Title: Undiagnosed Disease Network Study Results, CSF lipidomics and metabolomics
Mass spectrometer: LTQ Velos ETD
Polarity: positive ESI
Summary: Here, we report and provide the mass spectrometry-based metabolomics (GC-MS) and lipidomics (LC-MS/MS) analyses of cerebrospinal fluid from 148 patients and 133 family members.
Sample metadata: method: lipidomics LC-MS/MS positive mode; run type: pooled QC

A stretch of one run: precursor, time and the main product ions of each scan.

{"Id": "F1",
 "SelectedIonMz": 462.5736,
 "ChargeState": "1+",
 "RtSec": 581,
 "peakList": [[145.0632, 999], [143.1017, 392], [444.7840, 295], [146.0794, 41]]}

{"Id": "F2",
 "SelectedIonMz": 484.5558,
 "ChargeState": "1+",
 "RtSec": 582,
 "peakList": [[467.2634, 999]]}

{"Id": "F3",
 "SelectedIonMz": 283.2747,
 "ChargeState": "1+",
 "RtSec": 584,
 "peakList": [[240.2695, 999], [283.2779, 587], [97.1013, 46], [266.2482, 43], [111.1171, 32]]}

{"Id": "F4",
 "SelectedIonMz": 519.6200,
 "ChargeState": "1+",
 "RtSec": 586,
 "peakList": [[461.5254, 999], [513.6135, 602], [501.3358, 305], [459.2279, 124], [502.4181, 83], [460.2185, 62], [487.4179, 54], [475.3658, 47], [435.1460, 47], [508.3523, 45], [474.6592, 38], [473.2819, 32], [457.5147, 30]]}

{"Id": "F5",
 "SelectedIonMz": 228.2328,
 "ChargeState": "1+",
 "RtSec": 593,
 "peakList": [[228.2350, 999], [211.2121, 135], [193.1259, 104], [175.1922, 50], [210.2489, 44], [102.0905, 31], [170.1248, 23], [88.0605, 13], [129.1112, 8], [166.2007, 7], [169.0934, 7]]}

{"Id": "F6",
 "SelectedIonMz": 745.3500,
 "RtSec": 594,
 "peakList": [[687.2998, 999], [631.2385, 554], [745.3463, 402], [133.0864, 387], [184.0738, 143], [177.1119, 106], [742.0350, 79], [279.9815, 73], [638.6811, 70], [533.5175, 69], [242.9039, 68], [392.0768, 65], [356.9665, 62], [483.5210, 57]]}

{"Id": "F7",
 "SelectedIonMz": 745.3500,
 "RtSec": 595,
 "peakList": [[687.3118, 999], [727.4679, 346], [728.5162, 270]]}

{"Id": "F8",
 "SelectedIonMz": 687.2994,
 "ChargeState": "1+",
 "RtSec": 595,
 "peakList": [[631.2379, 999], [575.1752, 893], [387.1506, 791], [331.0874, 327], [198.9931, 270], [519.1125, 196], [687.3012, 192], [239.0479, 36]]}

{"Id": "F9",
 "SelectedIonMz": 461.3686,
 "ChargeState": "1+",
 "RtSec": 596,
 "peakList": [[206.1120, 999], [205.1063, 978], [163.1176, 699], [223.1392, 673], [401.3486, 227], [162.1116, 207], [191.1129, 88], [400.3426, 56], [207.1161, 55], [204.1003, 52], [164.1017, 51], [163.0961, 50], [224.1436, 47], [136.1067, 47]]}

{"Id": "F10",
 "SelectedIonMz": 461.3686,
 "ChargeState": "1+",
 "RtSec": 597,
 "peakList": [[223.1905, 999], [429.3604, 642], [205.2317, 219], [401.3740, 201], [443.3761, 171], [442.4254, 126], [400.4672, 77]]}

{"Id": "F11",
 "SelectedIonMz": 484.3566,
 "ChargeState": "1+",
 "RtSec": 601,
 "peakList": [[466.4205, 999], [467.3174, 773]]}

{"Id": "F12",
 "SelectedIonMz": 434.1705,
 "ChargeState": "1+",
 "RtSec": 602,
 "peakList": [[385.1410, 999], [417.1117, 341], [237.0779, 247], [416.1382, 45]]}

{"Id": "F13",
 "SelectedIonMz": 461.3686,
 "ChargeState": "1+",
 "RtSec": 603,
 "peakList": [[205.1058, 999], [206.1119, 902], [163.1173, 624], [223.1388, 588], [162.1111, 190], [401.3478, 189], [191.1125, 77], [204.0998, 67], [400.3414, 57], [163.0953, 46], [164.1013, 44], [136.1063, 40], [190.1060, 36], [192.0965, 34]]}

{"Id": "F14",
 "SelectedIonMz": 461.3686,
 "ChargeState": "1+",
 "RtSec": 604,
 "peakList": [[223.1194, 999], [429.3257, 691], [428.3777, 262], [205.0951, 192], [401.3228, 173], [206.0963, 168], [443.3418, 161], [442.3451, 102], [222.2578, 75], [400.3427, 64]]}

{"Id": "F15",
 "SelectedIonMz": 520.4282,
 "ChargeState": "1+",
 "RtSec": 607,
 "peakList": [[503.4073, 999], [502.4133, 223], [461.1951, 182], [511.9316, 120], [485.2006, 119], [460.3293, 114], [433.4136, 86], [462.4209, 72], [435.0479, 62], [463.3155, 60], [313.2202, 42], [457.4349, 40], [435.9890, 40], [488.5036, 40]]}

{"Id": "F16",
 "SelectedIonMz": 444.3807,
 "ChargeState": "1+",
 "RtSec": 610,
 "peakList": [[427.2671, 999], [341.0656, 565], [426.2032, 385], [409.2040, 313], [359.1865, 248], [384.4152, 241], [357.1783, 191], [325.2751, 186], [324.2111, 122], [311.9016, 112], [313.2347, 108], [403.2465, 100], [371.0986, 92], [412.3715, 87]]}

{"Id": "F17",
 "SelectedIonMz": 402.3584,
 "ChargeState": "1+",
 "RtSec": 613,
 "peakList": [[269.2371, 999], [174.1227, 630], [384.4127, 220], [385.1851, 146], [370.2247, 108], [156.1093, 70], [283.2511, 66], [342.1394, 41], [311.3877, 33], [164.0620, 32]]}

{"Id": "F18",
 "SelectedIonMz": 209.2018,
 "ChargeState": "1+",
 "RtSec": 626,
 "peakList": [[191.1600, 999], [182.1797, 368], [167.0707, 363], [149.0019, 362], [152.1538, 306], [139.1642, 257], [151.1625, 97], [153.1359, 95], [163.1020, 86], [173.1165, 85], [123.0205, 82], [166.1876, 77], [124.1084, 76], [181.1473, 75]]}

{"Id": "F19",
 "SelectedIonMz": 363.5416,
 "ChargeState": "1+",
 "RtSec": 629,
 "peakList": [[90.1266, 999], [346.4304, 517], [346.3907, 510], [346.4125, 403], [229.7881, 301], [110.1497, 284], [177.0618, 274], [346.3769, 269], [350.7195, 268]]}

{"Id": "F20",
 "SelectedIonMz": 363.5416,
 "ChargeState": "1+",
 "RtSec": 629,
 "peakList": [[307.1796, 999], [247.0340, 990], [303.2082, 832], [305.1868, 657], [327.2534, 532], [301.2452, 522], [195.0681, 390], [149.1384, 372], [321.2573, 300], [193.1367, 254], [275.2896, 249], [289.2005, 239], [265.2497, 238], [328.2251, 238]]}

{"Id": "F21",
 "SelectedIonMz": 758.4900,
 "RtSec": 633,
 "peakList": [[505.2441, 999], [374.2587, 227], [702.4402, 214], [701.4360, 207], [740.7107, 178], [741.5896, 126], [539.4666, 96], [698.3561, 84], [219.1398, 70], [700.4367, 69], [673.0049, 61], [723.4922, 60], [281.0466, 55], [699.3698, 52]]}

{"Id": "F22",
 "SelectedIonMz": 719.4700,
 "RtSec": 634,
 "peakList": [[702.4052, 999], [663.2872, 230], [646.3535, 176], [701.5552, 150], [645.4315, 55]]}

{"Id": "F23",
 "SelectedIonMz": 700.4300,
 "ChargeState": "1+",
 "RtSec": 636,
 "peakList": [[312.2991, 999], [311.2957, 911], [313.3021, 158], [133.0865, 132]]}

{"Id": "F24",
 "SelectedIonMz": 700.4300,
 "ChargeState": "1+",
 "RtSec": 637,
 "peakList": [[683.5771, 999], [682.5901, 775], [312.3115, 262], [311.3077, 227], [313.3601, 83], [644.5314, 77], [681.6203, 53], [642.3810, 40]]}

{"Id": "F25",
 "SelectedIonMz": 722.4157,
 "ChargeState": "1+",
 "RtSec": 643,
 "peakList": [[722.4208, 999], [532.2402, 245], [533.2074, 57], [705.4728, 53], [661.9832, 34], [213.0431, 12], [704.7996, 11], [679.9412, 10], [380.2946, 10], [666.1861, 8]]}

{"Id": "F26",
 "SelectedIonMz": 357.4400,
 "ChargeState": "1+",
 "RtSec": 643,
 "peakList": [[357.4402, 999], [356.4344, 123], [357.1484, 62], [356.2936, 36], [357.3020, 21], [356.3489, 6], [357.3604, 5]]}

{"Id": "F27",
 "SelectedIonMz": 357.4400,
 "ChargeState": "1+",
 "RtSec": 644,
 "peakList": [[339.2393, 999]]}

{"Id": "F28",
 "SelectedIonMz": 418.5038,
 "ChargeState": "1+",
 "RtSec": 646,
 "peakList": [[376.4568, 999], [377.4601, 234], [357.4404, 177], [180.1024, 60], [375.4517, 57], [120.0812, 49]]}

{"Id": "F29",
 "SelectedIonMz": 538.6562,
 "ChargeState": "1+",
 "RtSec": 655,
 "peakList": [[206.1554, 999], [146.1119, 566], [132.0962, 403], [132.1183, 299], [238.1819, 113], [131.1122, 56]]}

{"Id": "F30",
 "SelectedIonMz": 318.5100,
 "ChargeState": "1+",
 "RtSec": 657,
 "peakList": [[316.7570, 999], [222.8654, 307]]}

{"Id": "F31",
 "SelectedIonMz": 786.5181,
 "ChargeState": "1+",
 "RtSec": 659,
 "peakList": [[769.6396, 999], [730.3477, 603], [768.3892, 563], [636.5887, 490], [728.5366, 478], [701.0977, 328], [467.2319, 288], [568.4111, 256], [468.2651, 245], [729.4048, 211], [727.7077, 201], [501.3394, 199], [350.1995, 199], [698.5593, 191]]}

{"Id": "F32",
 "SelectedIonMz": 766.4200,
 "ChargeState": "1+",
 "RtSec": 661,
 "peakList": [[766.4233, 999], [184.0740, 190], [548.2625, 35], [291.2350, 29], [133.0866, 27], [219.1765, 22], [547.2687, 21], [330.1106, 21], [710.3917, 20], [158.1720, 14], [443.0271, 14], [519.1827, 14], [328.1641, 13], [424.3566, 13]]}

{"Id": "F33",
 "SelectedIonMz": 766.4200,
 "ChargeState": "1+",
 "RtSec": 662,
 "peakList": [[749.5037, 999], [548.2610, 462], [710.4973, 201], [706.5518, 181], [681.1471, 143], [748.5291, 136], [184.0798, 123], [708.4668, 113], [705.5714, 97], [747.5844, 93], [447.2325, 88], [547.3486, 63], [707.4597, 56], [703.3204, 55]]}

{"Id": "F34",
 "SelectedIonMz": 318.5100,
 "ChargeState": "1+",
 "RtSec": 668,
 "peakList": [[95.0012, 999], [111.1482, 872], [157.0526, 150], [276.2409, 116], [221.8208, 79], [300.3239, 77], [203.1035, 65], [125.0782, 60], [222.7688, 55], [258.0971, 53], [236.7449, 44], [124.0703, 39], [272.7165, 37]]}

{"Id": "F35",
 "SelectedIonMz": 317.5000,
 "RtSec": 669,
 "peakList": [[111.1237, 999], [94.1250, 394], [299.3524, 222], [106.1039, 111], [221.2726, 94], [140.1722, 87], [124.1410, 87], [257.2174, 73], [198.1885, 67]]}

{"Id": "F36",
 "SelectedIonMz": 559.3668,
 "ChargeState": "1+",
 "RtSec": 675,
 "peakList": [[559.3725, 999], [541.4813, 833], [542.4807, 356], [501.3669, 347], [499.5155, 331], [503.3771, 253], [540.7357, 185], [523.3573, 140], [371.4020, 139], [550.4202, 112], [485.0750, 105], [477.2140, 94], [429.2938, 93], [515.0120, 93]]}

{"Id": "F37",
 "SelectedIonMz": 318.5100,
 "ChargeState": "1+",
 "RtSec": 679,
 "peakList": [[301.2320, 999], [159.1317, 692], [108.1312, 461], [99.1050, 352], [138.1568, 272], [286.2706, 253], [157.1983, 248], [258.1713, 229], [283.1917, 211], [109.1176, 209], [149.0357, 184], [243.1981, 177]]}

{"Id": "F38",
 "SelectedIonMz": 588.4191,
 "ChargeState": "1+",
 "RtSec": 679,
 "peakList": [[571.3611, 999], [570.4916, 953], [501.4250, 559], [528.4310, 425], [553.2684, 379], [503.1900, 326], [569.7072, 290], [530.4150, 274], [579.7327, 265], [500.7259, 179], [527.6234, 177], [545.2007, 165], [496.4546, 160], [546.9789, 155]]}

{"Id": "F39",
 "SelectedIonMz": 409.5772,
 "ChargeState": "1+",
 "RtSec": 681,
 "peakList": [[109.0782, 999], [108.1060, 52], [348.6800, 38]]}

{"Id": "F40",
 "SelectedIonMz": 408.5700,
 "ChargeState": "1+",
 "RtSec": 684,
 "peakList": [[109.0840, 999], [108.0777, 514], [375.6682, 359], [347.6801, 67]]}

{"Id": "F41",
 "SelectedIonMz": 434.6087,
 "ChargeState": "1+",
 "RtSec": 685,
 "peakList": [[134.1341, 999]]}

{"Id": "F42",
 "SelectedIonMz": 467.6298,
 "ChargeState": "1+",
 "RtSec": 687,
 "peakList": [[95.0854, 999], [163.1121, 845], [158.9030, 753], [157.8985, 685], [109.1013, 677], [411.0963, 596], [333.2907, 563], [331.3071, 544], [332.2984, 471], [99.9445, 429], [121.8935, 428], [151.0622, 423], [339.9127, 401], [112.9632, 379]]}

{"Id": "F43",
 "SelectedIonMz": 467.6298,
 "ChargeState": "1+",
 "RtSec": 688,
 "peakList": [[449.2401, 999], [306.2642, 802], [408.2541, 638], [450.2617, 522], [407.1805, 459], [451.3314, 421], [365.3397, 321], [409.2160, 254], [411.2585, 220], [333.2917, 191], [332.3368, 181], [421.4485, 159], [281.2054, 142], [431.2072, 138]]}

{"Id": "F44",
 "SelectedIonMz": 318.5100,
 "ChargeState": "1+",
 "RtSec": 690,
 "peakList": [[95.1182, 999], [301.3053, 382], [157.1321, 362], [108.0665, 221], [214.1847, 185], [300.6715, 164], [121.1596, 139], [109.1458, 118], [141.0164, 81], [169.0725, 67], [99.1291, 67], [290.2794, 57], [89.8866, 53]]}

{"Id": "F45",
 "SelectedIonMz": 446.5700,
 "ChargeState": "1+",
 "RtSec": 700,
 "peakList": [[147.0992, 999], [104.0708, 95], [128.0821, 69], [105.0770, 32]]}

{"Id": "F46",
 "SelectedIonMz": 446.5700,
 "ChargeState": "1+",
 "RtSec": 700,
 "peakList": [[147.1042, 999], [104.0639, 86], [128.0671, 82]]}

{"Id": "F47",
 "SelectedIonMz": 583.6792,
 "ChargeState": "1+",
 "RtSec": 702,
 "peakList": [[525.6414, 999], [524.5960, 813], [566.3951, 564], [219.2180, 558], [523.2521, 445], [565.2939, 406], [551.4849, 233], [297.2345, 215], [505.3576, 199], [541.3058, 188], [265.1174, 182], [493.4754, 174], [539.3784, 171], [473.7392, 170]]}

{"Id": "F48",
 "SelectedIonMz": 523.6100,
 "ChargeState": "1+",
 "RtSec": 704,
 "peakList": [[206.1119, 999], [205.1058, 879], [164.1235, 609], [224.1450, 558], [163.1173, 496], [223.1387, 259], [207.1181, 205], [204.0997, 123], [505.6053, 88], [191.1122, 61], [504.5973, 60], [133.0844, 53], [192.1185, 52], [162.1110, 47]]}

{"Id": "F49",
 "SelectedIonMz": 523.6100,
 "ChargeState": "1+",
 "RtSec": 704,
 "peakList": [[491.5661, 999], [224.1237, 409], [505.6049, 230], [223.2018, 214], [206.1083, 192], [504.5987, 168], [205.1184, 147], [164.1379, 38], [207.1219, 37], [163.1325, 35]]}

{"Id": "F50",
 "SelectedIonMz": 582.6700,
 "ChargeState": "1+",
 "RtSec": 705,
 "peakList": [[524.4820, 999], [565.4348, 785], [564.6142, 466], [523.3999, 405], [526.2325, 327], [421.4736, 265], [497.4999, 252], [563.8470, 245], [522.3410, 234], [539.4415, 224], [505.2465, 206], [525.2762, 197], [443.3505, 192], [453.3036, 181]]}

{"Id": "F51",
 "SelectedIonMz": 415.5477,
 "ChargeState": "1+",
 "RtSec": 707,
 "peakList": [[115.0679, 999]]}

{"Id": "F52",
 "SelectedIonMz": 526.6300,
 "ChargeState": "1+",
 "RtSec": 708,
 "peakList": [[493.6814, 999], [225.1633, 546], [507.6684, 502], [465.6669, 405], [224.1996, 361], [508.6796, 316], [206.0992, 279], [492.7019, 278], [506.6808, 264], [207.1238, 260], [226.1559, 248], [464.6878, 141], [208.1180, 121], [205.1307, 93]]}

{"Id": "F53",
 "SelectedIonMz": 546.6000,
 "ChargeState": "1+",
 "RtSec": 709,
 "peakList": [[529.3462, 999], [528.3229, 169]]}

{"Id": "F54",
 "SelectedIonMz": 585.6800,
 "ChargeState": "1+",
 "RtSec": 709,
 "peakList": [[229.1443, 999], [312.2991, 739], [230.1476, 644], [311.2959, 571], [214.0492, 61], [443.9950, 61], [432.2128, 56], [304.1485, 55], [261.1157, 53]]}

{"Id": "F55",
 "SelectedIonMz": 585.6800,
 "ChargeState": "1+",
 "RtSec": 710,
 "peakList": [[568.4219, 999], [311.2772, 796], [312.3289, 717], [567.2590, 693], [525.2146, 658], [526.4711, 621], [229.0748, 552], [230.1635, 423], [527.3825, 356], [501.0241, 277], [541.3857, 238], [455.2143, 235], [497.3043, 203], [397.1376, 168]]}

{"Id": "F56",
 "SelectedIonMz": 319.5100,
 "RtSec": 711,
 "peakList": [[301.3087, 999], [95.1121, 135], [109.0973, 120], [123.1492, 120], [81.0759, 96], [151.1554, 85], [263.1943, 84], [135.1448, 81], [137.1185, 80], [221.2241, 79], [149.1510, 74], [249.2561, 71], [205.1774, 64], [235.2743, 61]]}

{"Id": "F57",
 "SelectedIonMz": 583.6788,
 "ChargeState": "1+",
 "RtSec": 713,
 "peakList": [[311.3383, 999], [229.2107, 676], [525.4868, 522], [566.4720, 323], [219.2685, 312], [565.4089, 268], [524.3173, 212], [551.3214, 200], [469.2484, 168], [547.2098, 166], [523.2747, 137], [509.2710, 136], [358.3767, 119], [493.6991, 116]]}

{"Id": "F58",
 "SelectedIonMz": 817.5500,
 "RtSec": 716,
 "peakList": [[632.2534, 999], [576.2161, 616], [688.3148, 247], [219.1696, 76]]}

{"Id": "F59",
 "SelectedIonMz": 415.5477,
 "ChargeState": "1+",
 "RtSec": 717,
 "peakList": [[115.0637, 999]]}

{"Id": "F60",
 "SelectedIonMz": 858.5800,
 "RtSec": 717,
 "peakList": [[802.5875, 999], [801.5232, 444], [773.2578, 393], [798.6144, 284], [797.8994, 240], [840.7104, 227], [800.3781, 225], [814.5791, 199], [767.6082, 145], [781.6138, 134], [776.6740, 128], [840.0433, 117], [819.9985, 117], [640.2872, 110]]}
